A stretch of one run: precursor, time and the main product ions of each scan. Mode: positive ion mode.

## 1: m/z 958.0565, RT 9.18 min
873.6085:999 874.1073:705 874.6149:438 226.9519:241 873.0949:164 875.1097:156 875.6064:84 184.8876:76 216.9232:76 923.5978:62 872.6004:58 873.7401:48 905.3817:48 228.9489:47 346.7877:47 446.8600:45 873.8682:44 873.9768:44 294.9311:42 873.0317:42 931.1532:42 819.9680:41

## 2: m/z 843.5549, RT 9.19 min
843.5558:999 841.5784:110 841.0779:102 821.0549:66 820.5505:55 87.0442:37 821.5585:32 841.9056:20 791.5409:17 822.0673:16 841.2297:15 840.8934:13 841.5004:13 203.1323:10 764.8557:8 792.5277:8 798.0551:8 839.5406:8 822.5699:7 763.0162:7 764.5059:7 840.2648:7

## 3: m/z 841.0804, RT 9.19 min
820.5510:999 821.0482:564 841.0750:506 87.0442:352 821.5602:341 226.9531:223 822.0640:219 791.5363:134 792.0392:107 203.1288:103 837.5880:96 299.1517:93 229.1439:87 362.9234:87 792.5442:86 838.0234:85 473.2759:80 837.1009:79 837.2460:75 255.1658:71 736.6861:71 794.5015:69

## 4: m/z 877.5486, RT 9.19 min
874.1042:999 873.6025:840 874.6058:576 875.1101:242 875.6088:71 843.5541:25 844.0530:18 873.0883:14

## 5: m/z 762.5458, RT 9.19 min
762.5461:999 101.0695:758 447.2947:504 226.9530:490 467.3122:397 760.5355:397 305.8624:357 759.0962:352 496.3294:348 737.5006:334 409.2618:330 383.2565:326 117.0900:321 99.0785:312 505.3270:312 420.7878:303 429.7852:294 216.9228:290 352.7996:285 87.0453:281 331.2088:281 284.8107:277

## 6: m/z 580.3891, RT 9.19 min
186.1244:999 505.3397:906 351.2244:806 81.0309:778 302.2144:728 409.2664:564 247.8396:556 226.9525:549 228.8189:500 215.1498:471 389.2449:471 108.0861:464 438.2935:428 267.8473:421 446.8059:414 447.2937:414 496.8314:414 216.9246:407 99.0819:378 87.0421:357 525.3572:335 545.3848:328

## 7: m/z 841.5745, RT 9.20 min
841.5770:999 820.5545:525 821.0552:366 226.9505:264 87.0442:229 791.5347:157 566.8947:130 839.5818:117 362.9265:105 822.0566:100 430.9192:98 184.8894:92 792.0273:91 821.5160:87 258.1643:84 371.2383:81 821.5505:79 764.8685:75 838.5544:70 838.5999:64 271.1530:63 313.1987:61

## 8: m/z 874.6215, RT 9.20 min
872.5922:999 873.0950:760 871.1177:466 871.6257:393 872.1325:337 843.5574:277 844.0535:235 844.5632:213 679.4620:181 563.3792:154 505.3362:148 737.4982:129 795.5354:121 845.0644:120 331.2085:114 226.9526:110 680.4656:110 389.2517:106 448.3037:106 621.4252:106 447.2993:102

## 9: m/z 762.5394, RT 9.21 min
117.0898:999 563.3700:882 226.9520:817 101.0713:804 216.9195:759 218.9217:700 737.5090:681 679.4598:616 99.0778:584 760.0152:577 738.5065:551 758.5160:545 556.7613:525 284.8101:519 621.4271:512 739.5105:506 745.1816:506 757.1923:500 503.3154:454 389.2423:448 351.2235:428 757.8633:428

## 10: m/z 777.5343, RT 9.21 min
777.5349:999 184.8879:102 284.8106:80 226.9543:72 336.9266:72 735.1337:64 337.1046:61 101.0965:60 325.2212:57 774.5046:57 742.2911:56 775.0566:56 216.9071:54 735.4999:50 672.1265:49 679.4738:49 774.9030:49 291.2314:46 275.1575:45 773.5335:45 676.9703:44 717.8167:44

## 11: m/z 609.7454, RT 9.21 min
609.7502:999 590.4020:289 590.0699:251 590.7393:128 606.4070:81 87.0447:75 226.9469:63 447.3037:60 335.8018:59 591.0850:59 402.9147:57 320.8810:53 200.8359:51 297.3513:51 80.9506:50 608.0606:50 369.2330:45 472.8624:45 118.0943:44 571.6081:42 199.0955:39 200.8687:39

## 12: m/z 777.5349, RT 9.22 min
777.5339:999 226.9568:83 775.5549:68 87.0449:63 775.5949:62 775.0598:62 247.8268:48 472.8964:38 226.9310:35 235.1517:33 487.3226:32 774.1934:32 773.5327:31 265.9670:30 437.8779:30 774.8719:30 184.8882:28 475.0299:27 769.1539:27 502.8283:25 502.9337:25 408.2753:25

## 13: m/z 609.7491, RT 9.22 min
609.7497:999 590.0653:241 200.9555:111 216.9180:68 226.9527:52 472.9026:51 107.9664:49 186.1283:48 175.1364:38 589.7453:32 404.9082:31 337.0961:29 340.9729:29 488.3438:29 575.3846:29 218.9178:28 574.9067:28 261.1822:27 310.3044:27 325.0375:27 409.2647:27 206.1397:26

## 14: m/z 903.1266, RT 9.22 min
903.1277:999 873.6099:297 874.1067:265 901.6144:179 226.9526:133 874.5998:129 184.8887:60 430.9125:53 900.6440:53 899.2727:48 879.1142:39 87.0461:39 337.1049:38 875.1119:38 900.2979:38 901.5314:37 874.7078:36 362.9240:34 874.0156:33 587.5388:32 498.9133:29 617.3920:28

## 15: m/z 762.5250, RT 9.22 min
762.5215:999 226.9537:530 737.4963:270 525.3553:256 438.2888:241 496.3269:231 621.4196:219 679.4763:217 447.2848:188 467.3018:186 760.5356:163 331.1958:157 101.0693:142 267.1735:142 305.8714:142 371.2263:138 461.3225:136 158.9653:130 759.1754:126 583.3848:124 738.4930:120 612.9247:116

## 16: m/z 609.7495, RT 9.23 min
609.7510:999 590.3947:146 590.0687:63 337.1144:30 158.9699:28 200.9515:28 267.1833:28 273.1871:28 247.7684:27 336.9355:27 447.3167:27 157.1227:24 99.0785:23 551.0790:21 208.9466:21 605.2133:20 255.1662:19 200.1224:19 374.2162:19 604.5602:18 233.1724:18 591.3805:18

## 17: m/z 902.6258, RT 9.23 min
902.6250:999 874.1106:148 873.6096:147 874.5998:60 226.9533:48 900.6436:44 899.9409:41 362.9344:37 899.6309:35 880.6323:31 900.1470:30 294.9490:28 587.5469:26 737.5070:25 874.0257:24 815.0317:23 899.2775:23 898.9501:22 430.9131:22 158.9623:21 880.2720:20 875.0898:19

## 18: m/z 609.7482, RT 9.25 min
609.7474:999 186.1271:37 226.9498:29 590.4072:29 590.0596:27 200.9574:23 608.0655:20 215.1436:18 233.1724:17 81.0291:15 175.1343:15 404.9124:15 467.3131:15 244.1625:14 247.8334:14 606.3925:14 336.9305:13 599.2023:13 99.0795:13 389.2474:13 602.1042:13 302.2144:12

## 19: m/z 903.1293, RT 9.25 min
903.1271:999 901.6149:179 226.9513:69 873.5964:60 900.1570:54 874.0984:41 900.6434:38 899.6166:38 587.5514:27 430.9082:24 184.8875:21 901.1002:19 900.5906:17 352.8938:16 216.9236:15 899.2886:14 503.3205:13 360.2626:12 588.5545:12 899.1418:12 621.4203:12 872.5778:12

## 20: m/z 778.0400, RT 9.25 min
778.0381:999 776.5317:112 775.0644:104 226.9515:60 774.1996:59 773.8708:53 200.9526:49 90.9770:42 738.5458:42 776.0652:42 775.4805:38 337.0943:35 117.0925:34 389.2547:32 553.3684:29 769.0275:29 757.9001:28 611.4481:28 233.0755:27 336.9274:27 463.3388:26 775.5557:26

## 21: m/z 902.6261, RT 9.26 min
902.6263:999 900.6492:65 900.1477:51 226.9518:40 587.5444:19 874.1048:17 899.6313:13 899.1166:13 566.8891:12 872.5830:11 873.6094:11 430.9098:10 874.6096:10 899.9490:9 901.0491:9 362.9291:8 899.3742:8 563.3818:8 215.1380:7 588.5510:7 216.9239:7 836.7656:7

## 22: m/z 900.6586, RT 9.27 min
900.6484:999 158.9619:603 226.9523:555 117.0895:427 737.5045:410 899.1489:365 218.9210:331 331.2062:317 679.4592:303 175.1323:282 184.8927:251 587.5578:251 677.4521:231 896.5935:214 873.6217:200 447.3133:186 897.5923:183 216.9224:179 621.4194:176 890.2653:172 105.9325:165 622.4224:165

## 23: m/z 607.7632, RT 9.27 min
605.3896:999 81.0324:969 175.1335:777 487.3295:757 267.1767:747 200.9602:736 497.3359:686 186.1232:676 447.2902:676 563.3818:666 226.9497:585 583.2587:545 90.9791:535 505.3385:525 448.3045:504 583.8943:494 214.1222:484 604.3988:484 584.4030:454

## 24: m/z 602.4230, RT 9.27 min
226.9515:999 362.9286:377 599.7283:346 158.9664:299 331.2037:229 600.0717:212 267.1762:182 438.2970:182 466.3305:178 273.1883:175 599.4557:175 215.1419:165 352.8021:165 525.3525:165 244.1620:161 117.0910:155 166.1205:151 90.9787:148 599.3655:148 291.2203:145 302.2148:145 238.1519:138

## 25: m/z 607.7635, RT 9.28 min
200.9541:999 117.0882:733 267.1770:713 607.7623:693 605.4052:586 248.1639:559 563.3847:486 99.0801:480 247.8264:473 496.3280:473 604.4138:453 81.0309:440 438.2962:440 157.0999:400 177.1233:400 215.1658:400 527.9117:400 564.3841:373 255.1574:366 505.3373:366 604.1811:353

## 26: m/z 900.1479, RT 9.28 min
900.1485:999 226.9497:507 505.3309:265 563.3832:207 587.5523:175 117.0908:169 795.5467:154 880.2825:140 158.9686:138 679.4468:135 99.0807:131 362.9231:127 430.9026:127 371.2386:117 737.4868:117 447.2908:115 389.2514:111 622.4213:110 853.5929:110 873.5911:108 621.4285:104 872.5745:104

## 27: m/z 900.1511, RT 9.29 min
900.1506:999 226.9505:409 621.4205:328 563.3759:290 679.4654:218 566.8939:212 737.4919:192 680.4620:186 795.5543:184 389.2442:172 447.2910:164 738.5142:164 117.0904:162 90.9802:154 891.6346:152 157.1030:148 215.1529:144 445.2727:144 505.3347:144 897.2488:142 854.5890:132 619.3953:130

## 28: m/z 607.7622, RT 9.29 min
186.1263:999 117.0907:729 247.8306:688 604.4203:594 447.2889:560 325.2174:554 158.9661:526 226.9534:486 409.2640:486 563.3675:479 351.7299:472 564.3870:466 331.2118:459 380.2433:459 438.2881:459 448.2945:446 605.4158:439 248.1671:432 215.1471:419 233.1766:412 305.8795:405 351.2299:398

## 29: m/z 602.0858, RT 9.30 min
599.7316:999 226.9543:891 267.1789:409 599.3868:382 247.8299:304 362.9311:292 447.2896:292 244.1696:289 380.2450:289 157.1049:280 598.7247:277 81.0299:268 409.2648:208 286.8667:196 600.0673:196 599.0649:193 158.9619:184 430.9058:184 379.2337:180 117.0924:178 351.2206:171 445.2914:171

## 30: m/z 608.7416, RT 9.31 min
608.7407:999 563.3793:71 389.2563:66 200.9514:64 81.0314:63 267.1689:55 215.1430:50 602.4300:43 216.9299:43 286.8600:43 186.1265:40 233.1734:40 117.0931:39 503.3169:38 545.3638:38 447.2968:38

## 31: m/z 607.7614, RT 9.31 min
215.1482:999 447.2982:966 186.1272:925 247.8290:893 505.3293:778 244.1619:688 604.4063:688 561.3630:663 563.3698:639 286.8575:622 344.9016:606 337.1083:581 117.0932:573 503.3193:573 604.8707:573 255.1552:565 409.2491:532 445.2790:532

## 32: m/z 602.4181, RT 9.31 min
599.3956:999 599.7279:982 226.9495:722 186.1262:625 247.8252:457 90.9787:445 273.1848:417 81.0319:385 267.1738:374 600.4016:354 447.2956:291 600.0697:285 117.0887:251 351.2283:245 429.7870:228 408.2538:200 294.9439:197 233.1755:191 235.1663:185 438.2836:177 362.9295:168 371.2417:166

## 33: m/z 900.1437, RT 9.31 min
900.1485:999 679.4569:387 505.3339:342 563.3778:310 226.9505:279 447.2977:275 737.5042:264 795.5447:244 117.0914:234 621.4232:226 897.6271:216 216.9182:158 331.7362:158 331.2178:148 184.8911:144 389.2510:144 588.5477:141 445.2894:138 506.3442:134 793.5299:133 158.9649:131 872.5651:123

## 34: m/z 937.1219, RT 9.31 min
903.1234:999 902.6281:956 903.6249:447 226.9504:221 904.1307:211 902.1155:118 901.6086:91 904.6224:70 903.5486:68 634.8715:49 872.5740:45 873.0949:36 933.1155:31 906.0186:27 362.9330:24 430.9068:24 834.7776:24 184.8889:22 550.7576:21 902.9319:21 907.2529:21 87.0360:20

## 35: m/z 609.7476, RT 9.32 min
609.7487:999 117.0912:13 447.2931:13 267.1763:10 505.3386:9 247.8286:9 233.1736:8 438.2916:8 186.1243:8 81.0307:7 302.2041:7 380.2433:7 286.8595:7 563.3806:6 273.1862:6 175.1302:5

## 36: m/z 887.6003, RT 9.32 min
887.6001:999 865.0947:156 885.6168:96 235.1602:89 226.9518:87 885.1226:82 621.4069:66 302.2064:65 795.5497:63 505.3390:61 87.0445:59 447.2950:56 737.5000:55 679.4614:55 158.9647:53 389.2612:51 233.1784:48 244.1637:45 159.1366:44 215.1616:44 864.5969:44 850.5717:42

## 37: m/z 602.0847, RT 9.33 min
599.7330:999 599.3990:836 226.9527:818 600.0695:491 447.2939:417 247.8264:334 158.9622:314 467.3115:303 101.0953:292 331.2068:273 267.1810:264 599.6635:257 186.1218:240 302.2075:240 175.1315:231 117.0906:225 81.0315:218 115.0754:218 380.2408:212 286.8572:205 351.7233:199 273.1841:194

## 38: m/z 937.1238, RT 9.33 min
902.6243:999 903.1257:902 903.6238:497 904.1337:135 226.9481:133 902.1164:118 904.6320:92 901.6221:92 158.9632:44 362.9268:41 903.0016:33 320.8648:28 905.1208:27 937.1274:25 566.8885:24 880.2967:24 902.4506:22 634.8728:21 90.9797:20 764.5397:20 933.5998:20 835.6813:19

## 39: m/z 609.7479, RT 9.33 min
609.7484:999 267.1802:13 447.2916:11 244.1655:10 389.2547:9 117.0919:8 186.1255:8 505.3330:6 409.2683:6 608.1063:6 81.0312:6 247.8294:6 273.1761:6 215.1452:5

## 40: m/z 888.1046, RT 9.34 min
888.1058:999 886.5916:189 117.0912:127 865.0954:124 563.3743:114 244.1669:98 864.5952:98 885.1250:96 865.6052:92 273.1908:88 737.5103:78 796.5599:73 885.6268:72 447.2881:70 186.1252:69 226.9500:65 621.4037:61 331.2353:59 445.2785:59 360.2531:57 886.1271:57 679.4625:51

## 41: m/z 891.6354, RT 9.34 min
888.1040:999 887.6016:786 888.6030:581 889.1077:310 244.1660:147 226.9514:140 563.3751:127 889.6036:103 505.3406:102 679.4627:99 186.1256:98 331.2233:97 117.0918:96 273.1876:92 175.1328:77 737.4944:71 302.2085:69 865.1019:67 233.1795:67 621.4288:66 864.6005:66 302.7104:51

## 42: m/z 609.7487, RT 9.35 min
609.7484:999 186.1236:12 247.8307:8 447.2965:8 267.1766:7 81.0307:7 409.2650:7 233.1740:7 505.3351:7 117.0911:7 389.2523:6 273.1867:6 325.2199:6 215.1436:5 438.2833:5 563.3816:5 608.1002:5

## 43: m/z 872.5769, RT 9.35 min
872.5787:999 849.5739:101 870.5999:83 850.0791:69 870.0969:58 226.9503:51 850.5735:46 851.0814:29 820.5499:22 87.0460:21 827.0775:19 821.0610:19 792.0297:15 871.0557:13 203.1331:10 417.2442:10 869.9916:10 294.9373:9 475.2867:8 362.9295:8 198.0865:8 216.9206:7

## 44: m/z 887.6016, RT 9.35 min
887.6021:999 864.5958:116 226.9510:80 175.1320:61 621.4202:58 244.1702:58 865.0978:55 117.0923:52 737.5038:50 273.1837:48 505.3355:48 885.5994:44 853.5792:40 885.1276:39 795.5269:36 679.4544:35 215.1485:32 545.3729:31 87.0437:28 448.2987:28 447.2854:28 563.3679:28

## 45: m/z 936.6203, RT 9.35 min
903.1265:999 902.6228:979 903.6281:542 226.9515:275 904.1274:177 902.1181:86 904.6151:70 936.6205:57 158.9636:49 634.8707:49 430.9159:45 901.6076:45 902.5036:43 932.6291:26 902.4221:25 903.8160:25 698.4661:24 362.9225:22 872.5913:22 702.8665:21 905.1274:21 932.1485:21

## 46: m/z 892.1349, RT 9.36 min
888.1066:999 888.6035:773 889.1071:265 887.6082:236 563.3738:131 117.0907:117 244.1641:109 621.4213:108 679.4645:106 447.2972:99 865.6050:98 101.0952:93 175.1314:92 99.0814:91 889.6018:91 302.2072:89 737.5036:87 273.1883:85 226.9527:77 505.3365:75 331.2238:72 216.9242:62

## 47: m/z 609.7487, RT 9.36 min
609.7502:999 447.2994:9 505.3360:8 244.1667:8 117.0905:7 247.8293:7 563.3801:6 267.1752:6 438.2881:6 186.1238:5 608.0911:5

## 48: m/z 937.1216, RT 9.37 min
902.6251:999 903.1263:937 903.6296:633 904.1259:150 226.9506:133 904.6360:60 902.1063:58 933.1425:51 362.9291:45 901.6184:40 932.6704:37 880.2700:36 903.2203:34 430.9269:30 252.8766:30 872.5796:27 310.9279:26 795.5446:26 902.7963:25 902.4900:24 906.1272:23 918.9921:23

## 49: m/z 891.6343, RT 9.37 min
888.1071:999 887.6024:702 888.6083:584 889.1095:257 226.9509:126 273.1874:113 447.3003:100 865.0986:96 244.1687:95 505.3375:91 186.1230:88 679.4836:75 215.1428:73 175.1355:72 795.5500:72 679.4523:71 157.1220:70 853.5880:62 621.4183:62 865.6040:59 101.0970:58 117.0901:58

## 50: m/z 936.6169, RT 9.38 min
902.6257:999 903.1321:741 903.6294:565 904.1310:198 226.9500:134 932.6459:90 904.6331:77 158.9670:75 902.1145:66 362.9278:58 901.6205:56 932.1529:52 430.9079:47 936.6232:44 905.1273:36 902.9968:34 913.6183:28 634.8878:28 903.5588:28 904.2096:24 530.8288:24 767.7864:24

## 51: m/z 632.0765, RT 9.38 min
609.7479:999 609.4156:690 610.0845:592 226.9512:404 629.0989:335 628.7645:298 158.9639:151 610.4299:137 629.4407:102 610.7635:96 629.7680:89 90.9763:87 430.9113:87 628.4166:73 362.9270:48 247.0868:46 509.6982:39 608.7082:38 628.0410:37 326.8875:36 618.5513:36 365.1306:35

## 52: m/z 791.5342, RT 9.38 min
791.5344:999 764.8665:721 765.1934:628 764.5302:212 226.9534:192 787.5474:173 765.8665:163 757.5189:143 765.5487:133 789.0605:131 788.8818:130 488.8774:119 158.9647:114 320.8658:114 768.5422:114 769.0633:110 788.5437:96 90.9741:94 216.9178:89 789.5744:80 447.9181:79 203.1314:77

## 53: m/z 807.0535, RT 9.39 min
807.0644:999 226.9504:198 764.5299:162 430.9119:137 782.8442:128 764.1906:116 804.6102:99 783.8680:96 764.8848:85 362.9218:83 783.5297:73 252.8217:71 804.9237:71 803.2283:65 200.9539:63 802.8859:63 354.8891:60 453.7736:59 498.9007:59 566.8931:54 438.2855:51 380.7734:49

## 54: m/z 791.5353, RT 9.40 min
791.5341:999 764.8588:519 764.5297:247 765.1913:201 226.9501:168 768.5389:164 765.5336:158 787.5479:122 90.9782:91 352.8993:84 788.5456:68 624.8629:66 158.9656:64 789.5342:64 602.4288:62 747.4824:59 756.5104:59 788.8736:58 99.0800:56 787.0345:56 420.8760:55 766.1849:54

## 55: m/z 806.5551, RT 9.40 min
806.5552:999 226.9520:506 158.9630:131 764.1873:116 430.9160:105 783.2041:88 804.6144:78 802.8774:73 803.5589:72 805.0235:68 365.1490:64 764.5383:64 804.3274:60 782.8657:57 783.5284:54 785.5355:53 804.1183:53 101.0974:52 269.9536:52 362.9004:52 294.9408:50 803.0591:50

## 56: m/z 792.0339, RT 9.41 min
792.0345:999 765.1918:124 226.9505:97 768.5250:83 216.9226:75 765.5316:67 769.0315:48 764.5247:47 789.5458:47 788.9054:46 762.5115:45 765.8733:45 488.8721:44 789.0521:42 789.9193:40 184.8875:38 789.4988:38 790.0230:34 81.0329:33 293.6941:33 764.7819:33 618.4260:32

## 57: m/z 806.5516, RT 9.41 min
806.5588:999 226.9511:324 764.5325:117 764.8694:116 430.9149:105 216.9236:65 783.1923:65 158.9623:63 804.5853:61 175.1342:60 184.8893:47 802.8887:47 802.4415:46 337.1087:43 765.1917:43 783.5180:42 498.8975:41 803.0737:40 215.1622:39 764.1895:39 688.3214:36 735.4898:35

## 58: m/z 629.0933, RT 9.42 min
629.0953:999 609.7471:452 609.4142:449 226.9491:254 610.0801:176 158.9644:80 610.4149:77 117.0920:71 380.2457:70 90.9767:63 256.9752:46 398.0984:41 546.0884:41 256.1655:36 627.4233:35 626.8665:34 541.0651:33 609.0549:33 626.9240:33 627.3547:33 353.7438:32 619.6891:32

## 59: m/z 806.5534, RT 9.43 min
806.5545:999 226.9507:208 158.9658:66 802.5278:66 804.0675:64 804.5275:62 783.1906:60 764.8619:57 764.1919:54 362.9181:52 802.8835:49 803.5631:45 804.5889:45 498.8991:44 115.0729:39 636.7949:39 430.9006:38 264.1831:36 200.9537:34 363.2358:34 227.9591:31 735.2864:31

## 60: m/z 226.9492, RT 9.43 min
90.9762:999 158.9636:311 109.1415:43 167.1751:23 207.1829:23 100.0749:22 144.0972:22 176.9746:21 83.0849:18 161.2006:16 84.0813:15 107.9685:15

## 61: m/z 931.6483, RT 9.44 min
931.6461:999 902.6260:126 929.6602:108 903.1259:108 226.9507:102 901.5817:56 430.9082:40 902.0978:28 505.3315:27 903.6250:27 930.1199:21 929.1788:20 927.6049:20 252.8716:19 903.0457:19 928.7172:19 216.9248:18 352.9005:18 620.4178:17 880.2543:17 563.3679:16 928.2302:16

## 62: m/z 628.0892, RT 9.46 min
628.0897:999 226.9539:200 158.9656:125 609.4156:109 621.4310:106 157.1037:92 626.4322:82 117.0903:70 294.9356:65 184.8923:59 228.8253:58 352.8048:56 438.2965:55 573.3759:55 608.7313:55 625.6480:54 337.1119:48 362.9327:47

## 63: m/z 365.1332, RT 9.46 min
365.1376:999 226.9526:172 90.9770:112 158.9634:106 359.1505:14 243.0893:14 349.1892:12 252.0373:11 363.0520:11 363.2491:11 219.1596:10 145.0294:10 185.8855:10 162.9935:9 291.1409:9 107.0729:9 295.0425:9 363.1184:9 227.9526:8 230.9853:8 252.8769:8 228.9551:8

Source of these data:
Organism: Homo sapiens
Acquired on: maXis
Sample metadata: material: feces
Dataset: Danone fermentation study
Keywords: fecal, fermentation, fermented foods
